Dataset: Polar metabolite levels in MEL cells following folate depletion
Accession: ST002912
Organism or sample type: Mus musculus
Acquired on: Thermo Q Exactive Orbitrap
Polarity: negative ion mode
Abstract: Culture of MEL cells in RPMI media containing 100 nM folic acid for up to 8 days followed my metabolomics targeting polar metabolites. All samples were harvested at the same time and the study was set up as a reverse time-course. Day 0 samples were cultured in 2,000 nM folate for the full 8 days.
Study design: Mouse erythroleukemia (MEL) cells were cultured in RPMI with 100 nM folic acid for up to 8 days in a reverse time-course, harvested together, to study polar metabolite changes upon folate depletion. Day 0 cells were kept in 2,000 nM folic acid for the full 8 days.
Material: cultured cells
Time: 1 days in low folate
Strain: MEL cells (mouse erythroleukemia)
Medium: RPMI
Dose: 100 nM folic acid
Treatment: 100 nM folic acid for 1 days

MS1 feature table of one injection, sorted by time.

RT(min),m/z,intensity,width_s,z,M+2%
3.70,184.968,9.3e4,207,-,-
3.70,268.047,7.7e4,18,-,-
3.70,122.025,6.5e4,73,-,-
3.70,101.989,3.3e4,84,-,-
3.70,239.093,3.0e4,32,-,-
3.70,194.083,2.5e4,48,-,-
3.72,115.077,3.7e5,21,-,-
3.72,159.067,2.5e5,13,-,-
3.72,94.978,7.6e4,32,-,-
3.72,289.094,4.0e4,50,-,-
3.72,261.150,2.8e4,44,-,-
3.72,220.084,2.5e4,51,-,-
3.72,164.021,2.3e4,32,-,-
3.77,213.012,1.3e5,29,2,-
3.77,193.037,3.4e4,38,-,-
3.77,150.002,2.8e4,59,-,-
3.77,148.953,2.7e4,60,-,-
3.80,85.030,4.9e5,69,1,-
3.80,298.914,9.4e4,94,-,-
3.80,220.937,8.4e4,133,-,-
3.80,191.083,7.8e4,22,-,-
3.80,298.157,7.3e4,214,-,-
3.80,239.079,2.6e4,15,-,-
3.80,128.045,2.4e4,16,-,-
3.80,194.030,2.4e4,18,-,-
3.80,207.088,2.3e4,23,-,-
3.82,166.052,1.0e5,16,-,-
3.82,345.048,4.2e4,16,-,-
3.82,395.391,2.8e4,70,-,-
3.82,234.151,2.6e4,53,-,-
3.82,323.151,2.6e4,62,-,-
3.82,297.281,2.6e4,28,-,-
3.82,81.046,2.3e4,12,-,-
3.82,172.098,2.3e4,28,-,-
3.85,133.992,1.4e5,19,-,-
3.85,140.036,4.1e4,153,-,-
3.87,192.034,4.2e5,37,-,-
3.87,162.078,6.4e4,16,-,-
3.87,153.093,2.4e4,21,-,-
3.87,160.026,2.3e4,18,-,-
3.89,232.925,3.5e5,9,-,-
3.89,310.903,1.1e5,18,-,-
3.89,254.907,4.9e4,19,-,-
3.89,177.023,4.4e4,19,-,-
3.89,212.166,2.9e4,6,-,-
3.89,215.129,2.4e4,32,-,-
3.92,257.925,3.2e4,99,-,-
3.92,184.062,3.0e4,34,-,-
3.94,252.088,1.4e5,26,-,-
3.94,185.010,1.3e5,19,-,-
3.94,381.375,3.8e4,143,-,-
3.94,158.046,2.9e4,31,-,-
3.94,237.150,2.3e4,15,-,-
3.94,141.056,2.2e4,29,-,-
3.97,125.900,4.2e4,29,-,-
3.97,196.041,2.6e4,22,-,-
3.99,272.126,6.5e4,38,-,-
3.99,94.956,3.1e4,123,-,-
3.99,170.102,2.6e4,65,-,-
3.99,235.135,2.5e4,31,-,-
3.99,263.166,2.4e4,28,-,-
4.02,232.925,2.7e5,7,-,-
4.02,107.037,1.2e5,6,-,-
4.02,106.041,9.2e4,15,-,-
4.02,148.052,6.7e4,13,-,-
4.02,292.892,5.5e4,13,-,-
4.02,220.047,2.8e4,19,-,-
4.02,267.145,2.7e4,16,-,-
4.02,124.052,2.6e4,16,-,-
4.02,234.922,2.5e4,10,-,-
4.02,189.078,2.2e4,37,-,-
4.04,310.879,3.0e4,56,-,-
4.04,177.093,2.6e4,31,-,-
4.07,204.067,1.2e5,22,-,-
4.07,212.003,4.5e4,23,-,-
4.07,196.011,4.1e4,171,-,-
4.07,280.237,2.5e4,15,-,-
4.09,155.072,8.7e4,21,-,-
4.09,320.897,6.1e4,86,-,-
4.09,162.023,4.9e4,26,-,-
4.09,316.027,3.7e4,187,-,-
4.09,297.918,3.3e4,82,-,-
4.09,210.114,2.6e4,70,-,-
4.09,125.025,2.4e4,13,-,-
4.09,154.037,2.3e4,32,-,-
4.11,245.031,1.3e5,19,-,-
4.11,228.932,8.6e4,119,-,-
4.11,152.535,4.6e4,60,-,-
4.11,394.966,3.4e4,29,-,-
4.11,118.023,2.5e4,9,-,-
4.11,176.029,2.3e4,23,-,-
4.14,96.978,4.8e5,177,-,-
4.14,297.154,3.4e5,236,-,-
4.14,115.040,3.4e5,32,1,-
4.14,198.955,1.6e5,222,-,-
4.14,107.037,1.1e5,7,-,-
4.14,249.064,5.5e4,16,-,-
4.14,146.966,5.3e4,57,-,-
4.14,307.156,3.6e4,191,-,-
4.14,257.982,2.9e4,9,-,-
4.14,260.130,2.8e4,56,-,-
4.14,336.871,2.8e4,18,-,-
4.14,280.904,2.5e4,31,-,-
4.14,763.568,2.5e4,10,-,-
4.14,302.136,2.5e4,10,-,-
4.14,225.089,2.3e4,19,-,-
4.14,299.150,2.3e4,29,-,-
4.16,201.089,2.6e5,37,-,-
4.16,116.935,6.7e4,139,-,-
4.16,179.035,3.7e4,28,-,-
4.16,154.051,3.1e4,34,-,-
4.16,193.087,3.0e4,86,-,-
4.16,107.934,2.8e4,38,-,-
4.16,129.031,2.6e4,16,-,-
4.16,319.900,2.2e4,19,-,-
4.19,135.971,4.2e5,35,-,-
4.19,114.936,1.3e5,89,-,-
4.19,258.922,1.2e5,182,-,-
4.19,217.120,7.1e4,35,-,-
4.19,129.015,4.0e4,54,-,-
4.19,220.888,3.7e4,133,-,-
4.19,145.984,3.0e4,56,-,-
4.19,310.177,3.0e4,117,-,-
4.19,700.534,2.8e4,12,-,-
4.19,213.114,2.3e4,23,-,-
4.21,132.013,3.6e5,7,-,-
4.21,206.047,7.4e4,226,-,-
4.21,117.929,6.6e4,169,-,-
4.21,150.042,6.3e4,18,-,-
4.21,321.212,5.4e4,184,-,-
4.21,223.135,3.3e4,142,-,-
4.21,164.036,2.7e4,12,-,-
4.21,295.996,2.3e4,19,-,-
4.21,239.093,2.3e4,18,-,-
4.24,103.004,4.5e5,9,-,-
4.24,127.052,4.2e4,159,-,-
4.24,94.956,3.2e4,35,-,-
4.24,136.992,3.0e4,16,-,-
4.26,134.061,1.3e5,26,-,-
4.26,125.900,4.5e4,21,-,-
4.26,258.147,4.5e4,28,-,-
4.26,360.889,3.1e4,72,-,-
4.26,127.898,2.5e4,12,-,-
4.26,181.088,2.4e4,37,-,-
4.26,166.038,2.3e4,12,-,-
4.29,167.058,8.4e4,239,-,-
4.29,105.936,5.4e4,89,-,-
4.29,462.193,5.3e4,76,-,-
4.29,256.095,4.8e4,22,-,-
4.29,186.078,3.6e4,91,-,-
4.29,159.103,3.5e4,32,-,-
4.29,327.192,3.2e4,124,-,-
4.31,187.109,7.8e4,54,-,-
4.31,265.036,5.3e4,13,-,-
4.31,297.172,2.6e4,19,-,-
4.31,101.989,2.5e4,51,-,-
4.31,310.879,2.3e4,13,-,-
4.33,220.029,5.5e4,29,-,-
4.33,257.240,4.3e4,108,-,-
4.33,153.020,3.5e4,19,-,-
4.33,241.145,2.6e4,31,-,-
4.33,314.888,2.2e4,47,-,-
4.36,189.034,2.7e5,32,-,-
4.36,160.062,2.2e5,34,-,-
4.36,314.031,8.2e4,168,-,-
4.36,140.966,4.9e4,198,-,-
4.36,311.296,4.6e4,45,-,-
4.36,339.328,3.4e4,123,-,-
4.36,130.999,2.9e4,18,-,-
4.36,200.942,2.6e4,23,-,-
4.36,159.030,2.5e4,22,-,-
4.38,122.968,5.3e5,45,-,-
4.38,200.003,2.6e5,19,1,-
4.38,155.047,6.8e4,34,-,-
4.38,129.024,5.2e4,110,-,-
4.38,125.900,4.4e4,35,-,-
4.38,191.029,3.0e4,39,-,-
4.38,238.010,2.8e4,15,-,-
4.41,195.906,4.4e4,113,-,-
4.41,207.140,3.3e4,135,-,-
4.41,141.007,2.9e4,13,-,-
4.41,95.006,2.9e4,10,-,-
4.41,141.067,2.8e4,28,-,-
4.41,124.052,2.6e4,13,-,-
4.43,128.036,5.0e5,44,-,-
4.43,136.020,1.2e5,28,-,-
4.43,134.009,5.6e4,25,-,-
4.43,162.961,4.2e4,143,-,-
4.43,148.052,2.9e4,13,-,-
4.43,185.112,2.3e4,12,-,-
4.46,73.030,3.5e5,7,-,-
4.46,306.030,3.7e4,34,-,-
4.46,272.884,3.6e4,104,-,-
4.46,104.007,3.0e4,16,-,-
4.48,232.925,3.1e5,7,-,-
4.48,292.892,5.9e4,10,-,-
4.48,259.964,5.8e4,104,-,-
4.48,92.975,5.6e4,17,-,-
4.48,145.087,2.8e4,69,-,-
4.48,224.057,2.4e4,22,-,-
4.48,245.077,2.4e4,22,-,-
4.50,296.101,1.2e5,23,-,-
4.50,240.086,9.6e4,45,-,-
4.50,281.100,7.7e4,38,-,-
4.50,144.103,6.1e4,23,-,-
4.50,221.094,5.0e4,28,-,-
4.50,85.005,4.4e4,20,-,-
4.50,213.125,4.3e4,47,-,-
4.50,160.970,3.6e4,133,-,-
4.50,116.983,3.5e4,67,-,-
4.50,322.078,3.5e4,45,-,-
4.50,130.015,3.1e4,23,-,-
4.50,255.064,2.7e4,51,-,-
4.53,134.048,2.5e5,36,-,-
4.53,277.018,1.7e5,12,-,-
4.53,168.054,7.1e4,15,-,-
4.53,178.073,3.9e4,22,-,-
4.53,200.174,3.0e4,67,-,-
4.53,213.514,2.6e4,16,-,-
4.53,268.237,2.5e4,23,-,-
4.53,201.077,2.5e4,16,-,-
4.55,96.978,4.3e5,48,-,-
4.55,244.085,6.4e4,35,-,-
4.55,177.041,6.2e4,44,-,-
4.55,279.125,3.1e4,16,-,-
4.55,261.150,3.0e4,35,-,-
4.55,155.035,2.3e4,7,-,-
4.58,116.960,5.1e5,20,-,-
4.58,129.015,4.9e4,44,-,-
4.58,234.008,3.4e4,25,-,-
4.60,279.085,6.3e4,22,-,-
4.60,515.197,4.0e4,28,-,-
4.60,303.201,3.3e4,95,-,-
4.60,212.166,3.1e4,54,-,-
4.60,395.391,2.8e4,16,-,-
4.60,152.535,2.3e4,6,-,-
4.63,232.925,4.8e5,6,-,-
4.63,135.971,4.4e5,22,-,-
4.63,243.081,4.3e5,41,-,-
4.63,154.948,1.9e5,6,-,-
4.63,210.987,1.4e5,22,-,-
4.63,380.020,1.4e5,19,1,-
4.63,173.958,1.3e5,9,-,-
4.63,182.992,1.1e5,29,-,-
4.63,152.981,8.9e4,35,-,-
4.63,233.925,6.6e4,22,-,-
4.63,250.979,6.0e4,35,-,-
4.63,164.058,5.0e4,22,-,-
4.63,314.137,4.5e4,51,-,-
4.63,148.953,3.3e4,17,-,-
4.63,358.065,3.1e4,10,-,-
4.63,197.082,3.1e4,82,-,-
4.63,325.005,3.0e4,15,-,-
4.63,421.044,2.9e4,10,-,-
4.63,253.020,2.9e4,19,-,-
4.63,297.281,2.8e4,23,-,-
4.63,244.131,2.4e4,15,-,-
4.63,385.094,2.4e4,34,-,-
4.65,99.009,5.0e5,104,-,-
4.65,128.036,4.6e5,9,-,-
4.65,186.041,5.0e4,22,-,-
4.65,77.970,4.3e4,134,-,-
4.65,455.161,3.8e4,23,-,-
4.65,266.953,3.6e4,23,-,-
4.65,460.332,3.1e4,143,-,-
4.65,168.955,2.9e4,28,-,-
4.65,226.960,2.4e4,15,-,-
4.67,243.013,1.3e5,31,-,-
4.67,389.018,7.5e4,25,-,-
4.67,395.048,7.3e4,29,-,-
4.67,95.005,3.2e4,92,-,-
4.67,112.052,3.0e4,17,-,-
4.67,301.141,2.5e4,12,-,-
4.67,118.051,2.4e4,7,-,-
4.70,287.042,2.5e5,28,-,-
4.70,149.046,2.1e5,30,-,-
4.70,411.043,1.1e5,19,-,-
4.70,185.013,5.4e4,17,-,-
4.70,501.181,4.4e4,28,-,-
4.70,137.987,4.2e4,165,-,-
4.70,139.002,4.1e4,29,-,-
4.70,316.951,3.2e4,31,-,-
4.70,370.957,2.6e4,19,-,-
4.70,339.328,2.4e4,52,-,-
4.72,288.930,1.3e5,28,-,-
4.72,243.052,6.6e4,25,-,-
4.72,477.054,5.2e4,22,-,-
4.72,154.999,3.1e4,29,-,-
4.72,227.020,2.8e4,16,-,-
4.75,381.033,9.4e4,28,-,-
4.75,219.015,7.7e4,117,-,-
4.75,300.988,4.8e4,19,-,-
4.75,178.994,2.9e4,19,-,-
4.75,113.061,2.7e4,67,-,-
4.77,71.014,4.3e5,39,-,-
4.77,288.045,4.5e4,22,-,-
4.77,107.037,4.4e4,20,-,-
4.77,350.038,3.7e4,20,-,-
4.77,134.895,3.6e4,95,-,-
4.77,119.024,3.0e4,12,-,-
4.77,309.024,2.6e4,17,-,-
4.80,110.976,1.7e5,19,-,-
4.80,94.993,9.1e4,44,-,-
4.80,134.973,4.7e4,152,-,-
4.80,226.109,3.4e4,42,-,-
4.80,74.033,3.3e4,30,-,-
4.80,139.052,3.1e4,44,-,-
4.80,201.114,3.0e4,36,-,-
4.80,200.942,2.9e4,9,-,-
4.80,198.966,2.7e4,17,-,-
4.80,180.077,2.6e4,12,-,-
4.80,207.140,2.6e4,22,-,-
4.82,99.009,4.8e5,10,-,-
4.82,128.036,4.7e5,16,-,-
4.82,208.986,4.5e5,235,-,-
4.82,113.036,4.9e4,73,-,-
4.82,239.093,2.6e4,14,-,-
4.84,166.023,6.4e4,105,-,-
4.84,80.012,5.6e4,239,-,-
4.84,210.114,2.8e4,26,-,-
4.84,102.990,2.4e4,12,-,-
4.84,151.040,2.4e4,22,-,-
4.87,115.004,1.7e5,29,-,-
4.87,344.148,8.7e4,36,-,-
4.87,112.012,8.1e4,134,-,-
4.87,125.900,4.8e4,25,-,-
4.87,176.029,3.6e4,20,-,-
4.87,303.201,3.0e4,31,-,-
4.87,172.093,3.0e4,19,-,-
4.87,132.049,2.8e4,77,-,-
4.87,125.025,2.4e4,14,-,-
4.89,130.023,4.9e5,99,-,-
4.89,156.076,1.4e5,17,-,-
4.89,190.073,1.1e5,46,-,-
4.89,320.957,3.5e4,32,-,-
4.89,201.078,2.8e4,45,-,-
4.89,421.045,2.6e4,12,-,-
4.89,216.020,2.5e4,33,-,-
4.89,215.093,2.5e4,20,-,-
4.89,296.991,2.5e4,12,-,-
4.92,232.925,5.1e5,13,-,-
4.92,137.941,3.3e5,32,-,-
4.92,148.062,1.4e5,25,-,-
4.92,194.940,1.3e5,6,-,-
4.92,147.046,9.5e4,16,-,-
4.92,169.089,7.4e4,10,-,-
4.92,176.104,5.0e4,13,-,-
4.92,214.092,4.9e4,19,-,-
4.92,192.104,3.1e4,35,-,-
4.92,234.151,2.9e4,51,-,-
4.92,275.169,2.9e4,19,-,-
4.92,323.151,2.5e4,29,-,-
4.92,133.051,2.5e4,25,-,-
4.92,141.056,2.4e4,16,-,-
4.94,144.031,3.4e5,13,-,-
4.94,121.030,1.9e5,72,-,-
4.94,148.008,1.6e5,38,-,-
4.94,114.937,1.1e5,58,-,-
4.94,133.014,8.5e4,42,-,-
4.94,307.196,3.9e4,164,-,-
4.94,241.145,3.4e4,15,-,-
4.94,148.034,3.1e4,7,-,-
4.94,159.103,2.9e4,39,-,-
4.94,392.121,2.7e4,44,-,-
4.94,154.051,2.6e4,29,-,-
4.94,313.239,2.6e4,12,-,-
4.94,395.391,2.3e4,13,-,-
4.94,279.140,2.3e4,19,-,-
4.96,114.020,1.6e5,17,-,-
4.96,174.092,5.7e4,19,-,-
4.96,180.016,2.8e4,67,-,-
4.96,220.084,2.7e4,19,-,-
4.96,99.045,2.5e4,32,-,-
4.99,129.015,5.3e4,28,-,-
4.99,187.073,4.2e4,55,-,-
4.99,86.033,3.4e4,80,-,-
4.99,220.147,3.2e4,63,-,-
4.99,238.010,3.1e4,28,-,-
4.99,460.332,2.7e4,14,-,-
5.01,82.954,4.9e5,7,-,-
5.01,245.078,3.5e4,17,-,-
5.01,263.129,3.0e4,39,-,-
5.01,167.070,2.9e4,17,-,-
5.01,107.037,2.4e4,22,-,-
5.04,144.031,4.6e5,7,-,-
5.04,190.019,6.1e4,44,-,-
5.04,252.111,6.1e4,19,-,-
5.04,239.060,3.9e4,39,-,-
5.04,127.898,2.5e4,15,-,-
5.04,314.888,2.2e4,9,-,-
5.06,120.067,2.5e4,12,-,-
5.06,174.013,2.4e4,28,-,-
5.06,225.150,2.4e4,29,-,-
5.09,272.966,9.8e4,28,-,-
5.11,94.984,7.3e4,20,-,-
5.11,288.121,4.0e4,49,-,-
5.11,281.177,2.3e4,26,-,-
5.11,95.012,2.3e4,26,-,-
5.13,94.957,2.6e4,10,-,-
5.13,129.026,2.5e4,20,-,-
